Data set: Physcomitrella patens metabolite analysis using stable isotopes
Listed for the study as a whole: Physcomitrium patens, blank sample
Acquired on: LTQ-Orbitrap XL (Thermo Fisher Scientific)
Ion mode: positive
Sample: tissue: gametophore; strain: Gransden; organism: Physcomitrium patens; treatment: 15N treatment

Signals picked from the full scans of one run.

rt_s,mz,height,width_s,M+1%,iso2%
1049,617.270,2.4e6,11,26,8
1049,615.276,1.9e6,9,19,-
1051,377.284,3.7e7,10,23,2
1051,187.152,2.7e7,10,0,5
1051,188.149,2.1e7,8,23,-
1051,206.094,2.0e7,5,2,40
1051,373.296,1.2e7,10,22,74
1051,376.287,1.2e7,10,-,-
1051,189.068,9.4e6,7,16,-
1052,207.091,6.9e7,7,12,1
1052,205.097,5.3e7,7,11,4
1052,263.139,1.7e7,9,11,1
1052,188.071,1.1e7,7,12,13
1052,374.294,4.6e6,10,-,-
1052,413.175,2.5e6,7,27,-
1052,412.179,1.8e6,7,-,-
1052,409.187,1.7e6,7,-,-
1052,410.184,1.5e6,7,-,-
1052,262.142,1.3e6,9,9,-
1054,206.094,2.5e7,9,1,33
1054,189.068,1.2e7,9,12,-
1055,188.149,1.4e7,6,33,-
1055,555.219,1.1e6,9,28,-
1057,557.213,1.6e6,9,28,-
1058,323.178,1.5e6,10,-,-
1061,374.134,1.3e6,9,33,-
1063,217.147,1.6e6,8,20,-
1064,325.191,2.3e6,11,19,1
1066,202.142,1.6e6,8,22,-
1077,605.200,1.8e6,10,27,4
1080,316.212,1.6e6,10,16,-
1084,462.161,2.1e6,13,30,5
1084,325.191,1.3e6,12,17,-
1090,295.098,1.7e6,10,11,4
1092,263.175,1.2e6,10,13,-
1094,513.124,1.5e6,16,27,3
1096,433.140,1.3e6,8,16,-
1100,299.076,1.4e6,28,15,-
1100,163.039,1.2e6,13,10,-
1103,453.210,1.5e6,10,19,-
1105,276.194,2.4e6,11,17,66
1106,297.123,1.4e7,9,16,1
1106,277.191,1.1e7,11,14,1
1106,275.197,3.5e6,11,14,12
1106,296.126,2.6e6,9,14,82
1108,707.302,1.2e6,8,34,8
1111,411.186,1.2e7,10,19,2
1113,390.140,1.9e6,15,-,-
1113,355.102,1.2e6,15,18,-
1118,208.651,1.9e6,5,-,-
1123,209.150,3.7e7,8,23,-
1123,206.657,1.9e7,6,25,-
1123,208.651,1.0e7,8,1,1
1123,208.153,7.3e6,8,13,-
1123,417.292,6.2e6,9,28,3
1123,207.654,4.3e6,8,2,2
1123,207.156,3.8e6,9,16,-
1123,412.307,3.7e6,9,27,21
1123,416.295,1.8e6,9,-,-
1123,344.134,1.6e6,11,14,4
1123,415.298,1.5e6,8,-,-
1124,189.146,3.0e6,8,24,-
1124,187.152,1.7e6,6,24,-
1126,411.168,1.7e6,9,25,-
1128,381.142,3.9e6,6,33,-
1128,379.148,3.0e6,8,38,-
1128,378.649,1.2e6,8,-,-
1128,380.643,1.2e6,8,-,-
1135,299.152,6.9e6,7,15,1
1135,230.152,5.4e6,7,12,1
1135,296.161,1.9e6,7,13,73
1135,389.139,1.9e6,9,41,-
1135,156.158,1.5e6,4,7,-
1137,155.154,2.2e7,6,9,-
1137,387.145,2.8e6,9,36,-
1140,155.154,2.3e7,6,9,-
1140,209.150,9.4e6,9,23,-
1140,208.651,2.6e6,8,-,-
1140,339.206,2.3e6,11,20,-
1140,208.153,2.0e6,9,23,-
1140,207.654,1.4e6,8,-,-
1142,372.136,2.3e6,11,44,-
1142,370.142,2.2e6,11,46,-
1142,417.292,1.7e6,8,25,-
1145,155.154,8.1e6,8,-,-
1145,393.139,1.6e6,13,18,5
1152,316.212,1.5e6,11,15,-
1153,531.135,2.1e6,12,22,4
1159,381.142,5.9e6,12,34,-
1159,379.148,4.9e6,10,32,-
1159,380.643,1.5e6,10,-,-
1159,378.649,1.4e6,10,-,-
1159,339.206,1.2e6,12,19,-
1160,761.277,5.8e6,22,38,7
1160,757.288,3.3e6,22,37,13
1160,760.279,1.4e6,20,-,-
1167,385.152,1.6e6,8,17,-
1168,275.211,5.1e6,10,15,1
1168,273.217,1.4e6,10,16,9
1184,337.131,1.2e7,8,17,1
1184,411.168,1.2e6,12,25,-
1186,336.134,2.4e6,8,6,85
1186,335.137,2.2e6,8,18,7
1187,404.155,1.5e6,14,-,-
1191,439.163,1.4e6,9,24,4
1198,531.135,4.5e6,10,26,3
1198,381.193,2.2e6,10,21,-
1198,513.124,1.9e6,10,25,-
1200,381.142,3.7e6,8,40,-
1200,548.161,3.2e6,10,19,4
1200,275.206,1.6e6,13,10,-
1200,395.097,1.4e6,18,19,-
1201,379.148,2.4e6,13,47,-
1203,275.211,1.9e8,10,15,1
1203,273.217,2.3e7,11,14,12
1203,274.214,2.3e7,11,3,2
1203,549.415,2.5e6,8,28,3
1203,385.152,1.9e6,10,18,-
1206,539.210,2.8e6,11,24,-
1208,465.178,2.5e6,8,24,-
1212,261.196,2.7e6,8,14,-
1217,761.276,6.1e6,16,38,8
1217,757.288,3.6e6,22,35,12
1217,760.279,1.4e6,21,-,-
1219,483.153,1.2e6,10,24,-
1224,385.152,2.4e7,8,19,1
1224,382.161,4.0e6,8,19,88
1227,401.121,1.2e6,10,17,-
1234,439.163,3.2e6,10,22,2
1234,309.191,2.8e6,10,14,1
1234,147.138,2.4e6,8,8,-
1240,307.183,8.3e6,10,14,4
1240,275.211,5.8e6,9,17,1
1245,471.153,1.7e6,10,20,-
1251,457.207,1.6e6,8,24,-
1253,521.208,3.1e6,15,25,5
1254,289.227,4.1e7,9,16,1
1254,287.233,1.1e7,9,15,5
1254,288.230,4.2e6,9,7,-
1256,309.196,4.9e6,10,20,2
1256,308.199,1.6e6,10,20,60
1256,307.202,1.2e6,10,17,27
1257,393.176,2.7e6,10,17,1
1257,375.165,2.5e6,9,20,-
1257,410.202,2.0e6,9,-,-
1257,340.160,2.0e6,9,13,3
1257,413.108,1.9e6,10,18,-
1257,395.097,1.4e6,12,20,-
1257,430.135,1.4e6,10,-,-
1257,249.061,1.2e6,12,10,-
1261,379.214,1.3e6,14,20,3
1265,463.189,2.6e6,12,22,4
1268,395.209,9.3e6,10,21,2
1268,392.218,2.3e6,8,-,-
1268,394.212,2.1e6,8,-,-
1268,393.215,1.9e6,8,-,-
1271,429.176,2.7e6,8,20,2
1273,471.153,2.2e6,9,22,3
1281,311.097,2.0e6,7,14,-
1281,384.186,2.0e6,9,18,-
1281,293.087,1.9e6,9,13,-
1284,289.212,1.3e6,14,13,-
1285,865.666,3.5e6,9,50,15
1285,863.672,1.9e6,9,65,-
1285,289.215,1.4e6,9,-,-
1285,289.205,1.2e6,9,17,-
1287,289.227,4.1e8,12,16,1
1287,287.233,6.6e7,12,15,6
1287,288.230,5.2e7,12,8,1
1287,577.447,1.2e7,10,32,7
1287,575.453,4.2e6,10,-,-
1287,576.449,2.8e6,10,-,-
1289,289.221,4.4e6,15,16,-
1295,471.152,1.2e6,8,22,-
1299,490.228,2.3e6,8,28,6
1299,189.127,2.3e6,9,15,-
1299,455.191,2.0e6,9,28,-
1302,253.084,1.8e6,11,13,-
1302,702.224,1.7e6,11,24,6
1302,573.145,1.6e6,11,27,4
1302,365.199,1.4e6,8,21,-
1304,360.129,6.1e6,14,16,4
1304,591.156,4.6e6,11,29,5
1304,497.114,4.6e6,11,19,3
1304,479.103,3.3e6,11,19,3
1304,685.198,1.6e6,9,35,8
1304,461.093,1.4e6,11,19,-
1304,361.126,1.4e6,12,18,-
1307,277.141,9.6e6,9,13,1
1307,221.079,2.1e6,9,9,-
1309,435.165,2.3e6,8,47,-
1309,433.171,2.0e6,8,58,-
1310,434.667,1.1e6,8,-,-
1312,349.204,1.4e7,9,19,2
1312,346.213,4.4e6,9,19,84
1312,347.210,2.8e6,9,21,4
1316,188.128,1.9e6,9,9,-
1322,581.254,1.1e6,17,36,6
1325,625.244,1.4e7,9,32,6
1325,624.247,2.2e6,9,-,-
